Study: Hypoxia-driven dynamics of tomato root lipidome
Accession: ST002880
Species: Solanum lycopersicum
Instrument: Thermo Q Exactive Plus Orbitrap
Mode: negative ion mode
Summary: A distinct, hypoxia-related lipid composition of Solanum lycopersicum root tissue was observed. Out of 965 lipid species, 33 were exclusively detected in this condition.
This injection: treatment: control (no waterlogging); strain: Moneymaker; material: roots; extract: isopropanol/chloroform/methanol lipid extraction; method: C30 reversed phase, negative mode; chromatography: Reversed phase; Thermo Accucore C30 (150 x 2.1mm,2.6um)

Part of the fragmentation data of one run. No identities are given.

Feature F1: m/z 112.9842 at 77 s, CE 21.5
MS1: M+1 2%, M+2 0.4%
{(68.994 1.00);(112.984 0.10)}

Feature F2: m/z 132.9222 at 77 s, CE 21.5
{(100.932 0.07);(115.919 1.00);(116.919 0.05);(132.922 0.21)}

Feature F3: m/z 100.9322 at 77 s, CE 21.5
{(70.044 0.02);(70.048 0.03);(83.929 0.01);(100.932 1.00)}

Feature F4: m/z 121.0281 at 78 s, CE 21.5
{(71.225 0.03);(71.231 0.08);(71.235 0.05);(71.238 0.04);(71.243 0.02);(121.028 1.00)}

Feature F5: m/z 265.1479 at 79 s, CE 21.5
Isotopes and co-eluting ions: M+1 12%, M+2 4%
{(96.958 0.01);(265.148 1.00)}

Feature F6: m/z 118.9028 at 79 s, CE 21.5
{(70.602 1.00);(100.924 0.55);(101.922 0.18)}

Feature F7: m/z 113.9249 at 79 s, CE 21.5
{(68.994 0.28);(69.998 0.21);(97.930 0.12);(113.925 1.00)}

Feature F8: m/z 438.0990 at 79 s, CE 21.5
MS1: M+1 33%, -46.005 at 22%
{(68.017 0.10);(99.924 0.28);(100.932 0.26);(115.919 0.55);(116.927 0.19);(144.922 0.74);(241.133 0.10);(358.088 0.11);(393.101 1.00);(420.037 0.10)}

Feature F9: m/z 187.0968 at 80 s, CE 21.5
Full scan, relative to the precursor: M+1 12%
{(71.055 0.23);(97.930 0.14);(98.938 0.07);(99.924 0.17);(113.925 0.33);(125.096 0.42);(142.896 0.05);(142.927 0.09);(159.892 0.11);(187.097 1.00)}

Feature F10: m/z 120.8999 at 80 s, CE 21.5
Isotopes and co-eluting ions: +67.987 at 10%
{(120.899 0.02);(120.921 0.10);(120.929 0.02);(121.028 1.00)}

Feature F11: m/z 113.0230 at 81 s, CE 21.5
{(68.994 1.00)}

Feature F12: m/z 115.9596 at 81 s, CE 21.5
{(70.050 0.07);(70.054 0.14);(99.924 1.00)}

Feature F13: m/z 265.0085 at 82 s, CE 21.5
{(69.987 0.62);(96.958 1.00)}

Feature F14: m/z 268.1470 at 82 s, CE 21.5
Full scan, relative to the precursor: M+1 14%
{(57.982 0.02);(70.566 0.03);(70.570 0.11);(71.314 0.02);(268.147 1.00)}

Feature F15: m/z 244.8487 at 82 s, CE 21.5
{(99.924 0.18);(180.988 0.06);(200.858 1.00)}

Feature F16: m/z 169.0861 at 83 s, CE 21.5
{(64.077 0.07);(125.096 1.00);(134.893 0.10);(169.086 0.35)}

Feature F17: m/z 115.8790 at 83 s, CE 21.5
{(99.924 1.00);(115.881 0.05)}

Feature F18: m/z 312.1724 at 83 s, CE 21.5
{(114.898 0.03);(136.881 0.03);(171.101 0.07);(172.105 0.06);(239.933 0.03);(294.215 0.05);(312.172 1.00)}

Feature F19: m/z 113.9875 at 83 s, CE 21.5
{(65.907 0.05);(68.994 1.00);(69.998 0.81);(97.930 0.41);(113.988 0.20)}

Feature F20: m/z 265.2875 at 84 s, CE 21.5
{(96.958 1.00)}

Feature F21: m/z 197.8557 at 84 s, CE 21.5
{(67.018 0.02);(68.059 0.02);(112.985 0.03);(166.069 0.03);(197.856 1.00)}

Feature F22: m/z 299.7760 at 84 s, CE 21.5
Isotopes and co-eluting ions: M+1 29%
{(71.925 0.03);(80.116 0.03);(121.044 0.03);(199.850 0.12);(255.054 0.05);(285.344 0.04);(299.776 1.00)}

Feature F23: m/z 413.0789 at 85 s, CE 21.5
{(154.895 0.16);(169.881 0.05);(265.148 1.00);(321.066 0.12);(367.071 0.06)}

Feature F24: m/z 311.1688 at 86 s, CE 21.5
{(70.893 0.06);(139.112 0.01);(158.180 0.01);(171.102 0.23);(185.117 0.01);(201.113 0.05);(265.148 0.02);(275.201 0.03);(293.212 0.07);(311.169 1.00)}

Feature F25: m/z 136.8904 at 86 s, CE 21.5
{(88.891 0.02);(93.033 0.05);(93.044 0.02);(94.006 0.02);(99.925 0.02);(136.890 1.00)}

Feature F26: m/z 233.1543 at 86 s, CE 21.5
{(118.963 0.02);(188.942 0.03);(233.154 1.00)}

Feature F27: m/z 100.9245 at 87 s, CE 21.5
{(99.924 0.39);(100.900 0.01);(100.925 0.45);(100.932 1.00);(100.960 0.01);(100.966 0.01)}

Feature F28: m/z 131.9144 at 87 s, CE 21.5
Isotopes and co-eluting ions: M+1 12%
{(99.924 0.16);(100.932 0.05);(115.919 1.00)}

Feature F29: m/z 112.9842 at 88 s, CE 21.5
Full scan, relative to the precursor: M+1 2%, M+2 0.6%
{(68.994 1.00);(112.984 0.11)}

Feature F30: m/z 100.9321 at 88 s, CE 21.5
{(70.046 0.05);(100.932 1.00)}

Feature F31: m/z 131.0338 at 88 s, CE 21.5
{(53.013 0.05);(53.020 0.05);(66.972 0.05);(73.096 0.05);(85.064 0.06);(87.044 0.11);(99.924 0.47);(113.925 1.00);(131.033 0.07)}

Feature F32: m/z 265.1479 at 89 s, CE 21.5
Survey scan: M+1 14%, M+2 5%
{(96.958 0.01);(265.148 1.00)}

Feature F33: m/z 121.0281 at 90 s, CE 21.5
{(52.508 0.03);(52.611 0.02);(70.854 0.06);(70.859 0.09);(121.028 1.00)}

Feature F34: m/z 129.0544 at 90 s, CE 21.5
{(83.974 0.27);(85.028 0.30);(99.924 1.00);(129.054 0.29)}

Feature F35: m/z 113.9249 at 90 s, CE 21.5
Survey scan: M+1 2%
{(64.952 0.01);(68.994 0.19);(69.998 0.14);(70.053 0.09);(97.930 0.10);(103.055 0.01);(106.029 0.01);(113.925 1.00)}

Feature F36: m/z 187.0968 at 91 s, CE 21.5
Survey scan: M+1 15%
{(97.930 0.03);(98.938 0.04);(99.924 0.09);(113.925 0.17);(125.096 0.40);(143.898 0.02);(148.150 0.02);(158.893 0.03);(159.893 0.04);(187.097 1.00)}

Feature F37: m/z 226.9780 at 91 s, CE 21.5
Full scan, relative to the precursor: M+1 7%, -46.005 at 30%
{(68.994 0.08);(112.984 1.00);(197.855 0.03)}

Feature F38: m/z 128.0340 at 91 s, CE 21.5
{(62.958 0.14);(70.888 0.36);(70.892 0.60);(99.924 0.33);(128.034 1.00)}

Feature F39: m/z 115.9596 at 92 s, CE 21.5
{(99.924 1.00);(115.961 0.07)}

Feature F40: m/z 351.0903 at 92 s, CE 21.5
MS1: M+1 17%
{(99.924 0.35);(131.914 1.00);(180.938 0.03);(226.847 0.04);(238.815 0.03);(256.867 0.03);(351.093 0.05)}

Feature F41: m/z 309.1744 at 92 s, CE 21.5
{(171.102 0.03);(172.807 0.02);(188.949 0.02);(209.099 0.02);(209.118 0.04);(248.890 0.02);(291.195 0.12);(309.174 1.00)}

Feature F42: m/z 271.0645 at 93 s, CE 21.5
{(70.967 0.07);(99.924 0.03);(115.919 0.02);(116.927 0.16);(227.073 0.02);(271.064 1.00)}

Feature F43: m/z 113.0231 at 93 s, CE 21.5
{(68.994 1.00)}

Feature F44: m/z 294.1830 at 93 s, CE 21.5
{(120.977 0.01);(134.893 0.02);(135.901 0.01);(169.107 0.01);(198.864 0.01);(200.858 0.11);(201.859 0.01);(237.109 0.01);(276.206 0.01);(294.183 1.00)}

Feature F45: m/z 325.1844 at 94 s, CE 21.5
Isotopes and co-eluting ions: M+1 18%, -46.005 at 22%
{(78.022 0.02);(141.148 0.02);(325.184 1.00)}

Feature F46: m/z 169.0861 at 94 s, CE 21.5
{(54.916 0.06);(56.068 0.06);(125.096 1.00);(134.893 0.09);(169.086 0.33)}

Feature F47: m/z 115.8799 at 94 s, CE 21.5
{(99.924 1.00);(115.879 0.06)}

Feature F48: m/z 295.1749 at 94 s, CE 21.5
{(146.034 0.01);(180.103 0.01);(200.859 0.04);(201.859 0.04);(259.143 0.01);(275.165 0.01);(277.216 0.02);(295.178 1.00)}

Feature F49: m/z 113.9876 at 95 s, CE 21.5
{(68.994 1.00);(69.998 0.82);(97.930 0.50);(113.988 0.18)}

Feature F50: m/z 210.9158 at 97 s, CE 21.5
{(116.928 0.45);(167.106 0.07);(210.916 1.00)}

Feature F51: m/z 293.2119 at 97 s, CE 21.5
{(96.958 1.00)}

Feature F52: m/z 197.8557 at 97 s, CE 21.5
{(65.849 0.03);(71.229 0.07);(71.234 0.05);(72.367 0.02);(142.398 0.03);(197.856 1.00)}

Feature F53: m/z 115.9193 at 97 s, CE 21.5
{(99.924 0.11);(115.919 1.00)}

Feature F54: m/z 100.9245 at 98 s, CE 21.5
{(83.929 0.01);(100.925 1.00)}

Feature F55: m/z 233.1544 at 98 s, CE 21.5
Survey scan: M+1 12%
{(70.580 0.06);(225.946 0.01);(233.154 1.00)}

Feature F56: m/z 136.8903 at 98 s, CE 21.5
{(51.068 0.01);(69.945 0.03);(69.949 0.15);(93.033 0.03);(93.045 0.02);(136.890 1.00)}

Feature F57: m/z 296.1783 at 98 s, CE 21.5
{(200.858 0.10);(202.858 0.03);(296.179 1.00)}

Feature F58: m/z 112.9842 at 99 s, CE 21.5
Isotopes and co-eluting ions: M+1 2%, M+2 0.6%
{(68.994 1.00);(112.984 0.11)}

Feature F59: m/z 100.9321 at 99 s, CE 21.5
{(70.045 0.03);(70.049 0.02);(100.932 1.00)}

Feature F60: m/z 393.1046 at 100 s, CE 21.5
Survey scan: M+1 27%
{(81.980 0.05);(107.886 0.05);(116.927 0.21);(180.889 1.00);(200.996 0.05);(288.751 0.05);(313.147 0.12);(393.101 0.28)}

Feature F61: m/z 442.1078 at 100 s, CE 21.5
{(112.066 0.05);(224.898 0.06);(266.742 0.06);(293.179 1.00);(294.182 0.16)}

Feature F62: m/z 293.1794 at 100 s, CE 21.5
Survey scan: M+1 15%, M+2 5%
{(96.958 0.01);(293.179 1.00)}

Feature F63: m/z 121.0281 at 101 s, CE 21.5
{(50.747 0.03);(61.588 0.04);(69.849 0.15);(69.853 0.23);(79.329 0.03);(87.628 0.03);(97.268 0.05);(121.028 1.00)}

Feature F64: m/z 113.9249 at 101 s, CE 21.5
{(53.015 0.01);(68.994 0.16);(69.998 0.14);(70.060 0.10);(74.062 0.01);(97.930 0.11);(113.925 1.00)}

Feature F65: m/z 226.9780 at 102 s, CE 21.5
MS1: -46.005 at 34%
{(68.994 0.09);(105.108 0.04);(112.984 1.00);(197.855 0.08)}

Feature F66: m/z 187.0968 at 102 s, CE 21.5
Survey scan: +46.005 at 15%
{(97.930 0.10);(98.938 0.16);(99.924 0.15);(113.925 0.34);(115.919 0.08);(125.096 0.49);(142.928 0.07);(143.897 0.06);(158.892 0.06);(187.097 1.00)}

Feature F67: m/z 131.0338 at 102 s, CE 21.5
{(61.008 0.05);(87.044 0.13);(99.924 0.58);(113.925 1.00);(131.033 0.10)}

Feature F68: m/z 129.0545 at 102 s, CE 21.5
{(71.228 0.69);(71.233 1.00);(71.236 0.75);(85.028 0.52);(99.924 0.90);(106.750 0.31)}

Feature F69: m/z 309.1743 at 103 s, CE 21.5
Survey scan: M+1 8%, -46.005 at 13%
{(53.919 0.02);(60.001 0.02);(67.945 0.02);(81.912 0.02);(248.799 0.02);(291.196 0.03);(305.325 0.02);(309.174 1.00)}

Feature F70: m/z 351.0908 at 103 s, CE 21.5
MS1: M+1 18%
{(99.924 0.36);(112.868 0.03);(131.914 1.00);(283.079 0.04)}

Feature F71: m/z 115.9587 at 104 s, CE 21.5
{(99.924 1.00)}

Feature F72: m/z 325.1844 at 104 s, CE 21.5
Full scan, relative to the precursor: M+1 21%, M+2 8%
{(67.075 0.01);(73.106 0.01);(92.009 0.01);(154.104 0.01);(294.864 0.01);(325.184 1.00)}

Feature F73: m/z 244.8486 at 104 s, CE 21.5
{(99.925 0.19);(106.910 0.03);(180.989 0.05);(200.858 1.00)}

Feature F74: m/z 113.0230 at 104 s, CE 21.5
{(68.994 1.00)}

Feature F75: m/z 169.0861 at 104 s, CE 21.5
{(54.952 0.09);(62.923 0.07);(71.049 0.14);(125.096 1.00);(169.086 0.40)}

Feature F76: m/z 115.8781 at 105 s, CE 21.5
{(71.201 0.13);(99.924 1.00)}

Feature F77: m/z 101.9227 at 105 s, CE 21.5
{(99.924 1.00);(101.923 0.44)}

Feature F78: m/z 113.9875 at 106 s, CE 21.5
{(68.994 1.00);(69.998 0.94);(97.930 0.65);(103.015 0.05);(113.987 0.19)}

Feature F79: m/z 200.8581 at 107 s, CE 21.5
{(99.924 0.07);(200.858 1.00)}

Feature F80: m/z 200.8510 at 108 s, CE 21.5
{(99.924 1.00)}

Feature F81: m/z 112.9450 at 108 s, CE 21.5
{(68.994 1.00)}

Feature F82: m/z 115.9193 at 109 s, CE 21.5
{(71.255 0.02);(99.924 0.10);(115.919 1.00)}

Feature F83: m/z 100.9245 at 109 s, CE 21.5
{(99.924 0.35);(100.898 0.01);(100.925 0.36);(100.932 1.00);(100.963 0.01)}

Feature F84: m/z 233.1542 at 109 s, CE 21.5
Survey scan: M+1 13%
{(62.955 0.01);(83.049 0.02);(133.000 0.02);(184.003 0.01);(198.011 0.01);(233.154 1.00)}

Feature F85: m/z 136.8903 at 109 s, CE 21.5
{(93.033 0.04);(136.890 1.00)}

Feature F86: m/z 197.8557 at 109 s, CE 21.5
{(98.866 0.03);(116.869 0.03);(144.031 0.03);(197.856 1.00)}

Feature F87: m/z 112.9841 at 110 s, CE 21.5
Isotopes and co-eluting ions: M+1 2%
{(68.994 1.00);(112.984 0.11)}

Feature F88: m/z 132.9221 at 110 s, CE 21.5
{(100.932 0.09);(115.919 1.00);(116.919 0.05);(132.922 0.22)}

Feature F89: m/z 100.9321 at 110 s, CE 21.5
{(70.045 0.02);(70.049 0.02);(83.929 0.01);(100.932 1.00)}

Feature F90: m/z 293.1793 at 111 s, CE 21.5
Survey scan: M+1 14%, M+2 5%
{(96.959 0.01);(293.179 1.00)}

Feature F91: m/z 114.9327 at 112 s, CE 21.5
{(68.994 0.07);(97.930 0.07);(99.924 0.78);(114.933 1.00)}

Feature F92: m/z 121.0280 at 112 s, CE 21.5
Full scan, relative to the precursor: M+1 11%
{(58.058 0.04);(66.952 0.03);(121.028 1.00)}

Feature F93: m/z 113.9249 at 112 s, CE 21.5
{(68.994 0.17);(69.998 0.14);(70.053 0.10);(70.057 0.01);(97.930 0.11);(113.925 1.00)}

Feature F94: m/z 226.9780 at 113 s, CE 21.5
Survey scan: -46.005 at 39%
{(50.690 0.05);(71.225 0.06);(71.231 0.22);(71.235 0.11);(71.239 0.07);(83.141 0.07);(112.984 1.00);(158.975 0.07);(163.563 0.07);(215.904 0.06)}

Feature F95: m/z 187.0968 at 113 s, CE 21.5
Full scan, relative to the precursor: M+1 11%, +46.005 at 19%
{(97.930 0.10);(98.937 0.14);(99.924 0.12);(113.925 0.31);(115.959 0.05);(125.096 0.47);(142.928 0.05);(158.892 0.06);(167.954 0.05);(187.097 1.00)}

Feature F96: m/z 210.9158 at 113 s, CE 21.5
{(59.015 0.06);(116.928 0.37);(210.916 1.00)}

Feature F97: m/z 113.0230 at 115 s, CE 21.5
{(68.994 1.00)}

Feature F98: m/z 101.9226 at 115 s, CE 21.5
{(99.924 1.00);(101.923 0.29)}

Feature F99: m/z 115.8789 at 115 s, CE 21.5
{(69.813 0.33);(99.924 1.00)}

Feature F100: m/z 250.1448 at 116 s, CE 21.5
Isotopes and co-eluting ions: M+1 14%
{(61.901 0.02);(98.972 0.02);(100.895 0.02);(250.144 1.00)}
